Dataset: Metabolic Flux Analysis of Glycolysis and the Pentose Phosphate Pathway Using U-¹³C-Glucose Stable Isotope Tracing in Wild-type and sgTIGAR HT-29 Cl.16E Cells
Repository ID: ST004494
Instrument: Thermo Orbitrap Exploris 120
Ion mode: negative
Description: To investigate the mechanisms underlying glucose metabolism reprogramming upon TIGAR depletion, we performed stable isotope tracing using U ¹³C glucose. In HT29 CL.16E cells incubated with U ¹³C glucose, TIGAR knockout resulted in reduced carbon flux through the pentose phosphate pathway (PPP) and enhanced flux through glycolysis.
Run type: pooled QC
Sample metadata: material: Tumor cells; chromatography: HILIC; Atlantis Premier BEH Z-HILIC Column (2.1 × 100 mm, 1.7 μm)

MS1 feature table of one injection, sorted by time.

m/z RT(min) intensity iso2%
520.034 2.44 3.0e4 -
473.002 2.46 3.5e4 -
533.023 2.46 3.0e4 -
451.021 2.46 2.9e4 -
390.999 2.47 3.2e4 -
458.100 2.48 5.3e4 -
531.098 2.49 5.7e4 -
453.045 2.49 3.7e4 -
427.101 2.49 3.5e4 20
449.095 2.50 5.8e4 -
507.179 2.50 3.6e4 -
522.092 2.50 3.4e4 -
447.170 2.51 1.5e5 -
529.173 2.51 1.1e5 -
600.247 2.51 1.0e5 -
451.119 2.51 5.5e4 -
682.250 2.51 4.9e4 -
611.176 2.51 4.7e4 -
441.153 2.51 4.6e4 -
578.253 2.51 3.9e4 -
594.230 2.51 3.1e4 -
518.244 2.52 1.5e5 -
436.241 2.52 9.5e4 -
449.194 2.52 9.0e4 -
602.170 2.52 7.6e4 -
425.176 2.52 6.6e4 15
504.264 2.52 5.9e4 -
496.249 2.52 5.7e4 15
414.246 2.52 4.5e4 -
448.196 2.52 4.4e4 -
755.246 2.52 4.1e4 -
671.320 2.52 3.8e4 -
534.218 2.52 3.6e4 -
512.226 2.52 3.5e4 -
440.088 2.52 3.4e4 -
616.221 2.52 3.3e4 -
753.323 2.52 3.2e4 -
545.147 2.52 3.0e4 -
520.167 2.52 1.1e5 -
591.240 2.52 9.8e4 -
684.173 2.52 3.8e4 -
689.217 2.52 3.0e4 -
438.163 2.53 1.2e5 -
509.236 2.53 8.6e4 -
673.243 2.53 8.1e4 -
416.168 2.53 5.6e4 16
746.238 2.53 5.1e4 -
542.149 2.53 4.9e4 -
394.115 2.53 4.1e4 -
476.119 2.53 3.6e4 -
522.191 2.53 3.5e4 -
569.245 2.53 3.4e4 -
432.146 2.53 3.3e4 -
744.316 2.53 3.3e4 -
607.214 2.53 2.9e4 -
651.248 2.53 2.8e4 -
655.226 2.54 1.0e5 -
511.159 2.54 9.4e4 -
460.144 2.54 8.8e4 -
487.113 2.54 7.5e4 26
664.234 2.54 6.9e4 -
737.229 2.54 6.9e4 -
582.231 2.54 5.6e4 -
584.156 2.54 4.8e4 -
498.172 2.54 3.9e4 18
828.242 2.54 3.4e4 -
666.159 2.54 3.3e4 -
451.136 2.55 1.8e5 -
593.162 2.55 8.8e4 -
467.110 2.55 7.3e4 -
514.130 2.55 6.2e4 -
445.129 2.55 6.1e4 -
533.141 2.55 5.9e4 -
675.165 2.55 5.4e4 -
819.233 2.55 4.3e4 -
473.118 2.55 4.0e4 -
713.185 2.55 3.6e4 32
569.117 2.55 3.6e4 26
740.205 2.55 3.5e4 -
549.114 2.55 2.9e4 -
881.297 2.55 2.9e4 -
615.144 2.56 3.7e4 -
757.169 2.56 3.1e4 -
596.134 2.56 3.0e4 -
471.074 2.58 6.1e4 -
551.032 2.67 4.0e4 -
410.987 2.68 5.1e4 -
447.034 2.68 4.7e4 -
469.029 2.68 4.6e4 -
463.012 2.68 3.4e4 -
536.065 2.74 3.8e4 20
552.041 2.74 3.0e4 -
476.056 2.75 9.2e4 -
483.083 2.75 5.3e4 -
565.086 2.75 5.2e4 -
647.089 2.75 3.3e4 -
401.079 2.75 3.2e4 -
394.053 2.76 9.0e4 -
558.059 2.76 5.4e4 -
640.062 2.76 3.2e4 -
454.061 2.76 3.1e4 23
477.060 2.81 4.2e4 -
425.066 2.83 5.2e4 -
507.071 2.83 4.2e4 -
481.179 2.84 1.8e5 -
442.133 2.84 1.5e5 -
544.174 2.84 1.5e5 -
700.289 2.84 1.4e5 -
445.200 2.84 1.1e5 -
517.155 2.84 1.1e5 28
571.211 2.84 9.4e4 -
475.170 2.84 8.5e4 -
524.135 2.84 7.8e4 -
464.114 2.84 6.6e4 -
434.103 2.84 6.3e4 19
437.214 2.84 5.5e4 -
653.214 2.84 5.0e4 -
563.182 2.84 5.0e4 -
785.267 2.84 4.9e4 -
782.292 2.84 4.7e4 -
489.164 2.84 4.5e4 -
554.147 2.84 4.4e4 -
602.133 2.84 4.4e4 30
623.203 2.84 4.2e4 -
546.117 2.84 4.2e4 24
493.123 2.84 4.0e4 -
412.121 2.84 3.9e4 -
494.125 2.84 3.8e4 -
758.247 2.84 3.6e4 39
636.149 2.84 3.5e4 -
626.177 2.84 3.5e4 -
516.106 2.84 3.4e4 15
599.158 2.84 3.4e4 29
576.128 2.84 3.4e4 -
606.138 2.84 3.4e4 -
497.153 2.84 3.3e4 -
716.262 2.84 3.1e4 -
560.148 2.84 3.1e4 -
541.200 2.84 3.1e4 -
593.194 2.84 3.1e4 -
645.185 2.84 3.0e4 -
427.287 2.84 2.9e4 -
444.204 2.84 2.9e4 -
395.055 2.85 5.5e4 -
431.166 2.85 4.8e4 -
447.049 2.89 3.7e4 -
417.037 2.93 4.0e4 -
469.030 3.00 5.3e4 -
672.972 3.01 2.9e4 14
633.035 3.01 2.8e4 -
551.033 3.01 4.6e4 -
410.987 3.02 5.6e4 -
463.012 3.02 3.9e4 -
447.034 3.02 6.5e4 16
520.069 3.05 3.5e4 -
400.198 3.06 3.4e4 -
577.127 3.07 4.3e4 -
643.153 3.07 3.6e4 19
501.142 3.08 1.1e5 -
419.139 3.08 1.0e5 -
583.145 3.08 7.2e4 -
397.144 3.08 7.1e4 15
561.151 3.08 6.5e4 18
479.148 3.08 5.0e4 16
558.200 3.08 4.2e4 -
665.148 3.08 3.9e4 -
476.197 3.08 3.9e4 -
504.264 3.08 3.5e4 -
407.147 3.08 3.4e4 -
413.122 3.08 3.4e4 -
618.209 3.08 3.3e4 18
659.129 3.08 3.2e4 -
495.125 3.08 3.1e4 -
420.040 3.08 2.9e4 -
422.090 3.09 4.4e4 -
640.203 3.09 3.6e4 -
608.090 3.10 3.8e4 -
444.084 3.11 1.0e5 -
526.087 3.11 6.1e4 -
504.093 3.11 5.5e4 -
514.673 3.19 1.2e5 -
612.162 3.24 6.2e4 17
661.117 3.24 5.8e4 -
552.153 3.24 4.2e4 -
530.159 3.24 3.9e4 -
491.093 3.24 3.9e4 -
628.137 3.24 3.5e4 -
558.121 3.24 2.9e4 -
677.091 3.24 2.9e4 -
497.111 3.24 1.3e5 -
579.114 3.24 9.0e4 -
573.095 3.24 5.4e4 -
634.156 3.24 4.9e4 -
418.024 3.24 4.2e4 -
716.159 3.24 4.1e4 -
710.140 3.24 4.0e4 -
409.091 3.24 3.3e4 -
513.084 3.24 3.2e4 -
792.143 3.24 3.1e4 -
473.066 3.24 2.8e4 -
